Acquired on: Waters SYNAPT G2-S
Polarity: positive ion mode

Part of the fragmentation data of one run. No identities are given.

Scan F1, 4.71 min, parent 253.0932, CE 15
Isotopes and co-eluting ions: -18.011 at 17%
msms <- data.frame(Mz = c(194.8900, 116.0846, 148.8915, 132.8774, 148.0479, 239.9570, 164.0078, 151.8894, 190.8197, 168.0604, 187.1113, 110.9846, 120.0558, 224.1105, 226.1221, 140.8908, 132.0520, 140.9561),
  relInt = c(100, 85, 85, 71, 71, 66, 66, 65, 63, 61, 59, 56, 56, 56, 56, 54, 51, 51))

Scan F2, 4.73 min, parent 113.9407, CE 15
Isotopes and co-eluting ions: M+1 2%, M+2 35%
msms <- data.frame(Mz = c(110.7285, 107.5407, 102.3991, 102.0765),
  relInt = c(100, 40, 39, 35))

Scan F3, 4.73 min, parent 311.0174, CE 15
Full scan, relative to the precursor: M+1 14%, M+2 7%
msms <- data.frame(Mz = c(156.0449, 209.8325, 108.0248, 154.0300, 227.8330, 186.9483, 252.8456, 195.1022, 207.0493, 296.1318, 294.9349, 210.8292, 195.0327, 216.9656, 217.7539, 233.0091, 187.9570, 201.9177),
  relInt = c(100, 61, 47, 35, 25, 22, 22, 21, 21, 21, 19, 19, 18, 17, 17, 16, 16, 16))

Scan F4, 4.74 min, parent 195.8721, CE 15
msms <- data.frame(Mz = c(156.9293, 121.0513, 113.9385, 135.0169, 113.9619, 122.9691, 138.0379, 141.0789, 163.0042, 161.0802),
  relInt = c(100, 96, 92, 76, 64, 64, 64, 64, 64, 60))

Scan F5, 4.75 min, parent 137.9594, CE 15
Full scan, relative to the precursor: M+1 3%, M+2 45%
msms <- data.frame(Mz = c(125.2762, 117.3083),
  relInt = c(100, 88))

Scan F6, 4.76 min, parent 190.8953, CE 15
msms <- data.frame(Mz = c(130.0517, 163.0821, 136.0558, 133.0759, 132.8775, 121.0057, 107.1092, 134.0433, 135.0191, 165.0294, 175.0729),
  relInt = c(100, 97, 85, 74, 73, 70, 65, 59, 59, 50, 44))

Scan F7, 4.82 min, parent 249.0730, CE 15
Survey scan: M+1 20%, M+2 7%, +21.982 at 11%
msms <- data.frame(Mz = c(149.9071, 167.9161, 132.9034, 150.9141, 173.0596, 191.9326, 134.9032, 190.9308, 185.9277, 208.9854, 130.9986, 138.0783, 161.0616, 116.9107, 130.9086, 186.9142, 186.0963, 133.9113),
  relInt = c(100, 94, 62, 58, 31, 22, 19, 19, 17, 17, 16, 16, 16, 16, 15, 15, 14, 14))

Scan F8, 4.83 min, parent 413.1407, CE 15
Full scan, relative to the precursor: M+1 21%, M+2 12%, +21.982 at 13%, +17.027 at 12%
msms <- data.frame(Mz = c(237.1090, 394.0105, 237.1168, 304.0910, 128.0522, 169.0923, 233.8431, 238.1194, 271.9665, 141.1023, 275.8097, 176.9323, 232.8493, 236.1232, 259.1531, 342.6798, 314.8052, 202.0065),
  relInt = c(100, 54, 52, 50, 46, 36, 34, 34, 31, 29, 29, 27, 26, 26, 26, 26, 25, 25))

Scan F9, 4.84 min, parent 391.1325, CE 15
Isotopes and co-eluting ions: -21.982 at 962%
msms <- data.frame(Mz = c(149.0211, 192.0431, 113.9773, 291.8199, 327.0584, 110.9847, 117.0692, 135.0798, 330.7434, 372.2688, 181.8661, 230.9470, 179.9144, 292.8283, 149.0278, 134.9730, 155.9825, 193.0972),
  relInt = c(100, 98, 79, 78, 68, 60, 59, 59, 56, 54, 52, 49, 48, 48, 44, 43, 43, 43))

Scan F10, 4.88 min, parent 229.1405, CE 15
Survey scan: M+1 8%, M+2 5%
msms <- data.frame(Mz = c(131.0871, 175.0723, 147.0774, 149.0779, 208.0493, 122.9780, 172.1695, 105.0708, 176.0598, 115.9653, 148.0847, 160.9142, 183.9287, 112.9559, 229.1425, 162.0144, 173.9275, 115.0575),
  relInt = c(100, 96, 94, 90, 81, 77, 74, 68, 64, 61, 61, 61, 61, 58, 55, 52, 52, 50))

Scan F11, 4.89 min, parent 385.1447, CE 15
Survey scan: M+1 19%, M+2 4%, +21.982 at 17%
msms <- data.frame(Mz = c(282.8095, 203.8483, 371.1810, 320.0472, 119.0830, 267.7970, 230.0345, 280.2433, 292.0742, 183.0792, 325.6744, 211.1214, 347.1651, 255.1095, 263.0666, 206.8229, 278.8830, 285.0934),
  relInt = c(100, 98, 96, 83, 72, 70, 67, 63, 63, 61, 59, 52, 52, 50, 50, 48, 48, 48))

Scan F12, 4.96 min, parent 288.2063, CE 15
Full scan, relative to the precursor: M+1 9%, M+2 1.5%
msms <- data.frame(Mz = c(288.2096, 144.0996, 132.9041, 104.0962, 247.8820, 228.1317, 229.0747, 139.0070, 133.9138, 148.9252, 133.9027, 242.1171, 167.1422, 227.1269, 173.0567, 213.0281, 146.1094, 203.0703),
  relInt = c(100, 74, 47, 40, 39, 37, 35, 32, 30, 28, 28, 28, 26, 26, 23, 23, 22, 22))

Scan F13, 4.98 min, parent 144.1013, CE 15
msms <- data.frame(Mz = c(133.0486, 144.1027),
  relInt = c(100, 44))

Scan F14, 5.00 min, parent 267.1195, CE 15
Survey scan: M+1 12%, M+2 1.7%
msms <- data.frame(Mz = c(267.1161, 166.9304, 246.1756, 134.8580, 242.9359, 132.9040, 164.1637, 156.8909, 184.0222, 191.9340, 248.8405, 150.9177, 234.1062, 134.8994, 149.9098, 149.9038, 148.9252, 133.0514),
  relInt = c(100, 38, 34, 24, 22, 20, 20, 19, 19, 17, 16, 16, 15, 15, 15, 14, 14, 13))

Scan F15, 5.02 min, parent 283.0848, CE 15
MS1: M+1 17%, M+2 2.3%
msms <- data.frame(Mz = c(223.0639, 265.0980, 166.9337, 129.0790, 202.0223, 222.0767, 227.1248, 134.0959, 224.0645, 128.0266, 223.8725, 179.0388, 205.0246, 221.0862, 151.0591, 179.0008, 223.0578, 191.1025),
  relInt = c(100, 80, 62, 49, 42, 35, 35, 30, 28, 28, 27, 27, 27, 27, 26, 25, 23, 23))

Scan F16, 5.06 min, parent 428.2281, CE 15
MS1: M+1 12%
msms <- data.frame(Mz = c(428.2298, 428.2221, 199.1434, 115.9108, 346.0555, 343.9513, 256.1640, 233.1988, 356.7354, 375.8547, 184.9322, 128.9893, 185.1315, 349.0210, 158.9605, 306.0958, 255.1058, 352.1830),
  relInt = c(100, 38, 7, 6, 5, 5, 5, 4, 4, 4, 4, 4, 4, 4, 4, 4, 4, 3))

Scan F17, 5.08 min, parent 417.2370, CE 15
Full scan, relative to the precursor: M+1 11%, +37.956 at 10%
msms <- data.frame(Mz = c(216.0210, 122.0949, 266.8374, 363.7992, 283.1008, 251.0239, 376.0346, 148.9681, 259.9704, 318.8526, 149.9304, 125.9978, 365.0653, 379.1542, 269.1777, 403.0723, 136.0170, 287.0209),
  relInt = c(100, 85, 71, 71, 62, 55, 55, 53, 48, 48, 45, 40, 40, 40, 38, 38, 36, 36))

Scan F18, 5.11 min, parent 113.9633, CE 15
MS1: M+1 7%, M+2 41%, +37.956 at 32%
msms <- data.frame(Mz = c(112.7321),
  relInt = c(100))

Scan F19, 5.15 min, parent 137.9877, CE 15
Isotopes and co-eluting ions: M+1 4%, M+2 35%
msms <- data.frame(Mz = c(115.0543),
  relInt = c(100))

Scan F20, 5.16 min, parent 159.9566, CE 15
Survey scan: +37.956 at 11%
msms <- data.frame(Mz = c(153.1005, 129.1021),
  relInt = c(100, 68))

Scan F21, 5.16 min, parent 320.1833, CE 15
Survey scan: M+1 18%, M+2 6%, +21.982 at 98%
msms <- data.frame(Mz = c(220.8814, 133.9818, 219.2064, 109.0507, 172.8609, 157.0166, 201.0913, 203.9871, 120.0199, 155.8851, 263.8362, 223.0625, 240.1166, 315.3716, 216.7841, 173.1257, 153.0237, 116.0592),
  relInt = c(100, 87, 74, 61, 61, 56, 52, 52, 50, 50, 50, 41, 41, 41, 39, 39, 35, 33))

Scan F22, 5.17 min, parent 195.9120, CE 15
msms <- data.frame(Mz = c(152.0736, 122.9449, 114.9318, 117.9330, 116.9305, 118.9209, 108.0818),
  relInt = c(100, 71, 54, 46, 41, 41, 38))

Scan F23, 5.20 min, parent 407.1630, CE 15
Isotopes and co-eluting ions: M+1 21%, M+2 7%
msms <- data.frame(Mz = c(233.0255, 231.0987, 249.8277, 299.0581, 103.0544, 218.0042, 233.0335, 308.7932, 159.0432, 231.1329, 391.1752, 311.2940, 234.0220, 186.0544, 184.9741, 228.0201, 191.0173, 131.0470),
  relInt = c(100, 18, 15, 15, 14, 14, 13, 12, 11, 9, 9, 9, 9, 8, 8, 8, 8, 8))

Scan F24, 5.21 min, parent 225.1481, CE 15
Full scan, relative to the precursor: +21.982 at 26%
msms <- data.frame(Mz = c(225.1477, 139.0740, 167.0744, 162.0669, 158.0690, 135.0443, 132.9066, 133.9053, 150.0552, 183.8892, 194.0232, 195.0993, 149.9084, 123.0387, 167.9160, 137.0780, 149.0623, 185.9288),
  relInt = c(100, 31, 31, 30, 28, 27, 25, 25, 22, 22, 22, 22, 20, 20, 19, 17, 16, 16))

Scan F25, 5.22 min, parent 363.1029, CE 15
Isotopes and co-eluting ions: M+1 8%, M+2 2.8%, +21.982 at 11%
msms <- data.frame(Mz = c(151.0770, 187.0527, 209.9418, 269.9095, 156.0755, 190.9750, 308.2245, 285.9592, 158.0970, 257.1270, 284.2110, 327.8784, 119.9024, 190.8747, 251.9451, 210.8581, 179.0364, 206.1226),
  relInt = c(100, 87, 64, 64, 60, 60, 56, 53, 51, 51, 51, 51, 49, 47, 47, 44, 42, 42))

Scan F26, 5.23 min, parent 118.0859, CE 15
msms <- data.frame(Mz = c(118.0859),
  relInt = c(100))

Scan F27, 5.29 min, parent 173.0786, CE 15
msms <- data.frame(Mz = c(106.0657, 149.0248, 117.0704, 130.0624, 112.9583, 155.0610, 122.0580),
  relInt = c(100, 85, 66, 51, 51, 49, 43))

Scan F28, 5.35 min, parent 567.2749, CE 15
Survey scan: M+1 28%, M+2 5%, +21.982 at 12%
msms <- data.frame(Mz = c(391.2450, 392.2494, 567.2711, 393.2491, 392.2576, 433.2490, 509.1566, 357.1601, 550.5536, 147.1178, 180.0465, 546.4749),
  relInt = c(100, 25, 14, 9, 7, 4, 3, 2, 2, 2, 2, 2))

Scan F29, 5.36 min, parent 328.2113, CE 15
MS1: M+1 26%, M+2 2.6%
msms <- data.frame(Mz = c(209.8745, 217.8412, 227.8828, 210.8806, 250.8967, 169.0637, 288.8554, 170.1087, 141.0165, 279.0521, 161.0916, 169.0552, 320.7625, 245.8937, 269.9023, 276.8621, 254.0427, 148.0409),
  relInt = c(100, 37, 36, 23, 23, 16, 15, 14, 12, 12, 12, 12, 11, 11, 11, 11, 11, 10))

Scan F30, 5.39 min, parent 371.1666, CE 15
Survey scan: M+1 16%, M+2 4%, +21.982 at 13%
msms <- data.frame(Mz = c(371.1635, 344.6941, 309.1901, 360.9650, 195.1363, 358.0551, 173.1857, 243.0683, 272.0360, 315.1555, 226.0701, 269.3168, 339.7516, 285.9091, 194.8470, 222.8522, 195.1304, 144.0772),
  relInt = c(100, 92, 72, 66, 52, 49, 47, 42, 39, 39, 37, 37, 36, 34, 33, 33, 31, 30))

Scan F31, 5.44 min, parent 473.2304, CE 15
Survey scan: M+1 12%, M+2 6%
msms <- data.frame(Mz = c(297.1678, 187.0026, 473.2268, 341.9209, 183.0276, 239.0504, 115.0560, 168.9581, 195.0549, 170.0594, 281.1371, 213.0888, 174.9846, 237.0342, 177.0570, 274.1096, 189.0959, 121.0996),
  relInt = c(100, 74, 64, 63, 57, 57, 49, 47, 47, 46, 41, 40, 37, 34, 31, 30, 29, 27))

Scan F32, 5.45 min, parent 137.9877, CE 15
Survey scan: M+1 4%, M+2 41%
msms <- data.frame(Mz = c(115.0540),
  relInt = c(100))

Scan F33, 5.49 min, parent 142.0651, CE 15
msms <- data.frame(Mz = c(115.0520, 126.0484, 116.2077, 142.0656),
  relInt = c(100, 70, 66, 36))

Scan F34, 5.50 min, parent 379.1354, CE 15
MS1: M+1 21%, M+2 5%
msms <- data.frame(Mz = c(379.1380, 223.8076, 379.1317, 314.9565, 309.8380, 367.1609, 217.0776, 135.9092, 179.0664, 309.1309, 189.1590, 255.7208, 229.0372, 223.0049, 273.0087, 329.9504, 234.0987, 289.1822),
  relInt = c(100, 94, 75, 55, 52, 49, 46, 44, 43, 43, 42, 42, 36, 35, 35, 35, 33, 33))

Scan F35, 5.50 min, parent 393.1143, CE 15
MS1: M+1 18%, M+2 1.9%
msms <- data.frame(Mz = c(274.1405, 251.8367, 312.0573, 210.9852, 141.0190, 191.1106, 353.0544, 194.1848, 247.8397, 121.0844, 129.0722, 139.9789, 304.0106, 333.0790, 368.1197, 142.8695, 248.0699, 379.0668),
  relInt = c(100, 92, 92, 81, 78, 73, 73, 70, 70, 65, 65, 62, 62, 59, 59, 57, 57, 57))

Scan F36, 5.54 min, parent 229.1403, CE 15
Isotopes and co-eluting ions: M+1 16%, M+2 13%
msms <- data.frame(Mz = c(132.9039, 229.1386, 115.9679, 125.9773, 183.0766, 166.0739, 149.9165, 173.9346, 191.9168, 129.0685, 132.8993, 132.0219, 174.0912, 109.0539, 130.9066, 184.9909, 215.0874, 125.0286),
  relInt = c(100, 84, 69, 44, 42, 32, 31, 31, 31, 29, 26, 26, 26, 24, 24, 24, 24, 23))

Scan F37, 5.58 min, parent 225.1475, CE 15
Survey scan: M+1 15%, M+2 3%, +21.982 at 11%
msms <- data.frame(Mz = c(225.1487, 111.0465, 196.0518, 165.0907, 139.0387, 169.8796, 114.0969, 160.8093, 195.1048, 184.0923, 190.9306, 153.9090, 156.8891, 177.0894, 194.0233, 126.9683, 165.0695, 185.0601),
  relInt = c(100, 36, 34, 32, 27, 23, 22, 22, 21, 20, 19, 18, 18, 18, 18, 17, 17, 17))

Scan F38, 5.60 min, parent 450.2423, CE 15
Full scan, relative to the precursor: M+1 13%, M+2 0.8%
msms <- data.frame(Mz = c(450.2431, 275.1592, 277.1810, 274.1459, 237.0247, 366.8626, 393.1494, 413.4350, 267.1497, 362.0454, 155.0588, 204.1265, 288.9610, 402.8448, 228.2297, 358.7146, 416.8977, 241.0685),
  relInt = c(100, 4, 4, 3, 3, 3, 3, 3, 2, 2, 2, 2, 2, 2, 2, 2, 2, 2))

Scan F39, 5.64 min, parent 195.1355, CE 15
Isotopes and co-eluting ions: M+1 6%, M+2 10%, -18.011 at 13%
msms <- data.frame(Mz = c(113.9657, 165.0674, 193.0822, 115.9646, 141.0667, 155.0473, 137.9770),
  relInt = c(100, 55, 51, 36, 32, 32, 30))

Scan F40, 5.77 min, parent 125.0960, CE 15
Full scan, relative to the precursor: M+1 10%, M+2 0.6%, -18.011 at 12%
msms <- data.frame(Mz = c(122.7867),
  relInt = c(100))

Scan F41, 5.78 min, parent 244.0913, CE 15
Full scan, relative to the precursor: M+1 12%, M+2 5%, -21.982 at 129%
msms <- data.frame(Mz = c(209.2680, 115.9635, 105.0016, 115.0566, 131.0619, 227.1432, 162.0004, 194.0262, 149.0267, 218.0276, 227.1070, 166.9333, 133.0629, 173.0976, 165.0217, 188.0795, 139.0182, 147.9128),
  relInt = c(100, 92, 88, 75, 73, 65, 55, 53, 49, 47, 45, 43, 41, 41, 39, 39, 37, 37))

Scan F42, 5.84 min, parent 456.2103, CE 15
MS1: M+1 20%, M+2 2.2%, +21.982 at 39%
msms <- data.frame(Mz = c(279.1543, 119.0859, 282.0689, 205.9115, 147.9965, 158.9756, 412.2020, 204.9652, 229.1205, 279.1161, 130.0773, 430.2007, 202.9584, 279.1724, 396.2434, 120.0869, 364.1283, 438.1052),
  relInt = c(100, 60, 54, 48, 38, 37, 37, 33, 33, 33, 31, 30, 29, 28, 28, 27, 27, 27))

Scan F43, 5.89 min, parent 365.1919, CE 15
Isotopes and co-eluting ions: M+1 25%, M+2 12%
msms <- data.frame(Mz = c(197.0319, 205.0717, 153.0319, 181.0349, 206.1043, 288.1448, 123.0880, 239.0828, 303.1140, 321.0893, 164.9720, 196.8157, 261.0309, 317.0922, 317.1314, 297.0108, 199.0570, 282.9487),
  relInt = c(100, 85, 73, 69, 60, 58, 56, 56, 56, 56, 55, 55, 55, 53, 53, 51, 49, 49))

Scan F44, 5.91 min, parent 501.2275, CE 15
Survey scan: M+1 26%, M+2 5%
msms <- data.frame(Mz = c(326.0539, 217.9882, 309.0596, 337.0727, 260.0134, 325.1169, 327.0800, 253.0310, 175.9862, 371.0856, 232.0365, 323.0659, 195.1242, 285.0468, 227.9643, 214.9328, 326.9978, 310.1573),
  relInt = c(100, 90, 68, 68, 67, 47, 45, 41, 40, 38, 36, 36, 35, 35, 34, 33, 33, 32))

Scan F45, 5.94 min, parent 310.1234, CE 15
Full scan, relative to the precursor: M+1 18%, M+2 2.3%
msms <- data.frame(Mz = c(167.0647, 310.1228, 149.0593, 121.0715, 251.0649, 144.0665, 168.0678, 125.0297, 156.0374, 105.0434, 122.0738, 149.0545, 209.8188, 252.0700, 119.0553, 108.0183, 107.0221, 111.0167),
  relInt = c(100, 54, 35, 33, 20, 19, 19, 9, 9, 8, 8, 7, 7, 7, 6, 6, 6, 6))

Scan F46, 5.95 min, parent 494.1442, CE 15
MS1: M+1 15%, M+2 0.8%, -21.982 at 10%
msms <- data.frame(Mz = c(494.1447, 250.0487, 452.7824, 164.9855, 304.0581, 351.8181, 375.1037, 371.7413, 151.0364, 371.7836, 165.0531, 157.0614, 156.9737, 411.9507, 294.0050, 271.7856, 302.9666, 369.4292),
  relInt = c(100, 8, 6, 5, 5, 4, 4, 4, 4, 4, 3, 3, 3, 3, 3, 3, 3, 3))

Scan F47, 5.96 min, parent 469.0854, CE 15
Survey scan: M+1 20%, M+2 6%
msms <- data.frame(Mz = c(293.0959, 296.0508, 295.1084, 274.0839, 294.1017, 198.0295, 109.0740, 217.0691, 211.9755, 295.0154, 147.0179, 299.9366, 137.0238, 286.0304, 257.0174, 434.2303, 212.9120, 293.1067),
  relInt = c(100, 95, 36, 23, 20, 20, 19, 18, 17, 17, 17, 16, 15, 15, 15, 15, 14, 13))

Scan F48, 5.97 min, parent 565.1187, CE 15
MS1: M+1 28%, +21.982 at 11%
msms <- data.frame(Mz = c(389.0248, 358.9846, 390.0258, 359.9894, 374.0065, 312.9915, 372.9960, 340.9810, 391.0364, 389.1305, 330.9993, 527.0522, 354.9929),
  relInt = c(100, 29, 14, 6, 6, 4, 4, 3, 2, 2, 2, 2, 2))

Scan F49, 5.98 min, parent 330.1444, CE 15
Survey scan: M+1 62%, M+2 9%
msms <- data.frame(Mz = c(129.0378, 167.0316, 255.0833, 235.0500, 153.0338, 164.1011, 243.0206, 227.0630, 113.9107, 254.0663, 215.0197, 273.0430, 145.0506, 115.0253, 186.0430, 288.9995, 173.9324, 272.9999),
  relInt = c(100, 100, 100, 74, 64, 61, 58, 55, 48, 48, 47, 47, 45, 45, 45, 45, 44, 44))

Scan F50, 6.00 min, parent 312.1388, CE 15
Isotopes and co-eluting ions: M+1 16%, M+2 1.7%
msms <- data.frame(Mz = c(312.1382, 123.0861, 253.0794, 144.0662, 151.0740, 124.0890, 254.0819, 133.0679, 105.0437, 169.0783, 129.0471),
  relInt = c(100, 88, 24, 16, 9, 9, 4, 4, 4, 2, 2))

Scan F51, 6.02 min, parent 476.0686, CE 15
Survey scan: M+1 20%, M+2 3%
msms <- data.frame(Mz = c(300.0816, 301.0864, 157.0492),
  relInt = c(100, 19, 2))

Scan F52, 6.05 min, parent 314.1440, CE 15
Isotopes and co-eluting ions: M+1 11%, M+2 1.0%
msms <- data.frame(Mz = c(126.9240, 271.0010, 186.9197, 201.0525, 159.0578, 230.9744, 120.9496, 207.0406, 129.0257, 131.9979, 189.9372, 211.0346, 118.0327, 154.9577, 234.0163, 140.9330, 141.0116, 197.0211),
  relInt = c(100, 54, 46, 46, 43, 37, 35, 35, 33, 32, 32, 29, 25, 24, 24, 24, 23, 23))

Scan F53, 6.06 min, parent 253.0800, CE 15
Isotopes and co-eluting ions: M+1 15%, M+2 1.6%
msms <- data.frame(Mz = c(173.0666, 149.8896, 128.0137, 171.0182, 136.9153, 168.9922, 173.9615, 121.0237, 127.9815, 131.0352, 227.0328, 113.9806, 165.0072, 197.0338, 161.0736, 150.9952, 134.9934, 174.0686),
  relInt = c(100, 75, 75, 72, 68, 65, 55, 53, 53, 51, 50, 48, 48, 42, 38, 36, 35, 35))

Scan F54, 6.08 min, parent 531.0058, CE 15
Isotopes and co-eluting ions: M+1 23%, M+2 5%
msms <- data.frame(Mz = c(531.0054, 374.9133, 198.9471, 355.0403, 356.9110, 162.9395, 216.9510, 282.9370, 356.0485, 180.9414, 136.9722, 392.9157, 375.9178, 199.9497, 376.8618, 397.0383, 130.9984, 407.8399),
  relInt = c(100, 46, 42, 38, 12, 9, 8, 5, 5, 5, 3, 3, 2, 2, 2, 2, 2, 2))

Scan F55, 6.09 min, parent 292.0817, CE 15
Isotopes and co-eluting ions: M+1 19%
msms <- data.frame(Mz = c(115.0129, 273.9559, 126.9227, 259.7155, 155.0270, 157.0452, 209.0693, 166.8744, 212.0453, 195.0444, 146.0088, 153.0671, 177.9442, 247.0376, 117.0243, 246.0334, 157.0254, 240.9870),
  relInt = c(100, 93, 92, 73, 72, 72, 67, 63, 63, 62, 60, 58, 58, 57, 55, 55, 53, 53))

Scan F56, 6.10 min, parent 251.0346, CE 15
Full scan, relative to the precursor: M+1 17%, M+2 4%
msms <- data.frame(Mz = c(149.8499, 105.0324, 152.9671, 217.0568, 129.0219, 134.8521, 169.0413, 153.0120, 106.0340, 167.0223, 196.0538, 151.8435, 149.0068, 109.0598, 185.0304, 225.1405, 104.0178, 131.0375),
  relInt = c(100, 95, 91, 87, 87, 85, 84, 78, 76, 69, 65, 62, 60, 56, 49, 49, 45, 44))

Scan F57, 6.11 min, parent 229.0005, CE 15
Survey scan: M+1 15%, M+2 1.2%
msms <- data.frame(Mz = c(150.9848, 115.0112, 214.9064, 155.0291, 170.0462, 105.0310, 171.0503, 182.0346, 184.0392, 146.0044, 103.0017, 154.0119, 161.0353, 151.9849, 200.0107, 135.0042, 169.0354, 178.0093),
  relInt = c(100, 27, 24, 20, 19, 18, 17, 17, 17, 15, 14, 13, 13, 12, 12, 12, 12, 11))

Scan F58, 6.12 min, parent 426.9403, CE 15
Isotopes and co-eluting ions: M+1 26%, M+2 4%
msms <- data.frame(Mz = c(253.0835, 350.9546, 211.0689, 279.7362, 337.1236, 145.0481, 198.9512, 105.0320, 165.0291, 275.0990, 329.0892, 293.9962, 245.9500, 114.0267, 162.0311, 402.0399, 172.0312, 109.0218),
  relInt = c(100, 91, 74, 43, 41, 39, 37, 35, 32, 32, 32, 32, 30, 29, 29, 29, 28, 27))

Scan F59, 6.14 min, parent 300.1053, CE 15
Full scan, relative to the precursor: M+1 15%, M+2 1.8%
msms <- data.frame(Mz = c(300.1053, 139.0602, 144.0495, 241.0543, 121.0574, 111.0758, 241.0493, 275.8478, 126.0931, 265.1957, 115.0112, 177.0252, 145.0140, 200.8165, 124.8540, 200.9864, 171.0031, 119.0472),
  relInt = c(100, 72, 36, 34, 32, 25, 13, 11, 8, 7, 7, 7, 6, 6, 5, 5, 5, 5))

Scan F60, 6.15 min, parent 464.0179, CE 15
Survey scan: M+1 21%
msms <- data.frame(Mz = c(288.0521, 202.9948, 289.0545, 137.0092, 290.0670, 203.9976, 464.0184, 142.9958, 175.0106, 159.9931, 115.0117, 170.9808, 187.9779, 160.9985, 147.0266, 291.0692),
  relInt = c(100, 92, 18, 18, 17, 11, 9, 8, 8, 7, 6, 6, 4, 4, 3, 2))

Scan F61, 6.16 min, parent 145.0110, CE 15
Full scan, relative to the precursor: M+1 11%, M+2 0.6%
msms <- data.frame(Mz = c(117.0291, 145.0105, 129.0199, 115.0090, 123.1595, 115.0132, 128.0160),
  relInt = c(100, 56, 53, 35, 27, 23, 20))

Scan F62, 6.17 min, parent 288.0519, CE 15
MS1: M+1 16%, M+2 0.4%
msms <- data.frame(Mz = c(202.9948, 137.0081, 115.0110, 159.9921, 170.9796, 187.9761, 147.0264, 132.0080, 175.0103, 130.9996, 142.9944, 144.0025, 145.9820, 121.9886, 203.9958, 288.0551, 122.0522, 133.0125),
  relInt = c(100, 46, 27, 23, 14, 12, 11, 11, 8, 8, 7, 6, 6, 5, 4, 4, 4, 4))

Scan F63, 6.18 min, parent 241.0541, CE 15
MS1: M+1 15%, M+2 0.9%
msms <- data.frame(Mz = c(122.9665, 216.9184, 145.0469, 121.0188, 203.9771, 201.0200, 142.9935, 128.0164, 199.0113, 153.0158, 111.0135, 107.0481, 119.0400, 132.0403, 133.0156, 128.0116, 117.0282, 171.0182),
  relInt = c(100, 84, 65, 63, 58, 55, 53, 53, 42, 42, 42, 35, 35, 34, 32, 31, 29, 29))

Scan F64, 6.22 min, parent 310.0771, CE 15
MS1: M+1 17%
msms <- data.frame(Mz = c(310.0764, 144.0446, 131.0333, 107.0065, 121.0520, 149.0362, 251.0258, 253.0398, 107.0428, 153.9996, 105.0286, 167.0378, 115.0088, 156.0146, 209.0022, 133.0499, 305.7873, 123.0666),
  relInt = c(100, 93, 41, 30, 27, 24, 22, 20, 19, 19, 18, 17, 17, 14, 10, 10, 10, 10))

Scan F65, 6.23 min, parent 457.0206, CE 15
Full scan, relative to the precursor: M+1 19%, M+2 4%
msms <- data.frame(Mz = c(281.0599, 282.0612, 457.0226, 283.0650, 280.0825, 284.0575, 237.9008, 200.9747),
  relInt = c(100, 22, 22, 8, 4, 2, 2, 2))

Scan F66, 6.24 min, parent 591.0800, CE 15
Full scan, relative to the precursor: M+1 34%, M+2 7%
msms <- data.frame(Mz = c(418.9648, 343.0295, 388.9270, 591.0853, 388.9334, 463.8322, 467.0607, 591.0770, 344.0324, 417.0605, 512.4240, 160.8728, 419.0293, 420.8025, 238.1978, 503.9836, 142.9703, 370.9248),
  relInt = c(100, 97, 29, 25, 21, 19, 15, 11, 11, 11, 11, 10, 10, 10, 10, 10, 9, 9))

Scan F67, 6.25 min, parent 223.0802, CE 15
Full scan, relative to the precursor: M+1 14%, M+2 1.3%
msms <- data.frame(Mz = c(210.0431, 112.0421, 138.9818, 135.0646, 121.0173, 177.0181, 117.0235, 140.8443, 178.0103, 167.0757, 141.0134, 211.0471, 140.8660, 163.0780, 165.0000, 137.9105, 120.9467, 181.0134),
  relInt = c(100, 76, 70, 64, 63, 50, 49, 40, 37, 36, 34, 31, 30, 30, 29, 28, 27, 27))

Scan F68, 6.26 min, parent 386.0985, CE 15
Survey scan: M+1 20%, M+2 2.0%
msms <- data.frame(Mz = c(143.0277, 305.9699, 207.0551, 219.8753, 182.0108, 173.9638, 291.0472, 314.9358, 202.9522, 244.9413, 374.4611, 112.9463, 199.9519, 280.9780, 105.0285, 219.0527, 213.0820, 159.0529),
  relInt = c(100, 77, 73, 73, 70, 67, 61, 61, 58, 56, 56, 53, 52, 47, 45, 45, 42, 41))

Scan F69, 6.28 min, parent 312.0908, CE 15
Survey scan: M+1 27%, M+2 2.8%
msms <- data.frame(Mz = c(145.0467, 156.0164, 144.0452, 106.1414, 151.0523, 312.0926, 228.9698, 235.0572, 127.0029, 108.0288, 121.0532, 212.7939, 119.0392, 149.0372, 156.9734, 175.7869, 126.8986, 274.9505),
  relInt = c(100, 86, 70, 50, 43, 37, 35, 32, 31, 30, 30, 30, 29, 29, 29, 29, 28, 26))

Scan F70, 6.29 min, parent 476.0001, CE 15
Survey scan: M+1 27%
msms <- data.frame(Mz = c(168.9990, 300.0388, 214.9804, 141.0144, 303.0346, 299.0213, 302.0185, 214.9850, 378.9988, 143.9984, 216.9660, 143.8948, 266.9604, 389.1602, 186.9984, 345.9667, 103.0107, 378.9182),
  relInt = c(100, 67, 53, 45, 45, 44, 29, 29, 24, 23, 20, 19, 19, 19, 18, 17, 16, 15))

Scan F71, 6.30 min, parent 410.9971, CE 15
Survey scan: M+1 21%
msms <- data.frame(Mz = c(117.0217, 163.0491, 224.9290, 251.0733, 204.9743, 192.0192, 161.0345, 142.0195, 168.0254, 176.0418, 359.7582, 203.0580, 159.0550, 110.0232, 175.0069, 291.0924, 133.0458, 180.9478),
  relInt = c(100, 77, 74, 70, 64, 63, 59, 53, 53, 53, 53, 52, 49, 49, 48, 48, 47, 47))

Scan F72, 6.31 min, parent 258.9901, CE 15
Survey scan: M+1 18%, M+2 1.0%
msms <- data.frame(Mz = c(109.0587, 103.0118, 121.9522, 163.0480, 171.0145, 185.0252, 182.9933, 161.0641, 137.0010, 173.0684, 180.0039, 150.9432, 167.0167, 204.0089, 211.0471, 135.0236, 163.0245, 203.0394),
  relInt = c(100, 61, 55, 42, 41, 39, 36, 36, 34, 33, 31, 30, 30, 28, 27, 25, 25, 25))

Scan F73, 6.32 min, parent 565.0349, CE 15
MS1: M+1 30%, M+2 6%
msms <- data.frame(Mz = c(388.0611, 387.0603, 389.0612, 565.0419, 565.0273, 388.9709, 391.1205, 381.0513, 127.9450, 184.9479, 373.0692, 527.0099, 560.2510, 365.1001, 178.9911, 219.9297, 533.8611, 390.0742),
  relInt = c(100, 38, 33, 29, 20, 19, 17, 13, 12, 12, 12, 11, 10, 10, 10, 10, 10, 10))

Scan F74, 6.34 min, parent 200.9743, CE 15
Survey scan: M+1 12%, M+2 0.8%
msms <- data.frame(Mz = c(115.0088, 116.0117, 170.9752, 142.9933, 156.8263, 159.0539, 177.1985, 152.0238, 142.9889, 103.0142, 112.0634, 176.9767, 164.9852, 187.2043, 181.7836, 191.8362, 122.0256, 172.9936),
  relInt = c(100, 22, 16, 15, 10, 10, 10, 8, 8, 8, 7, 7, 7, 7, 6, 6, 6, 6))
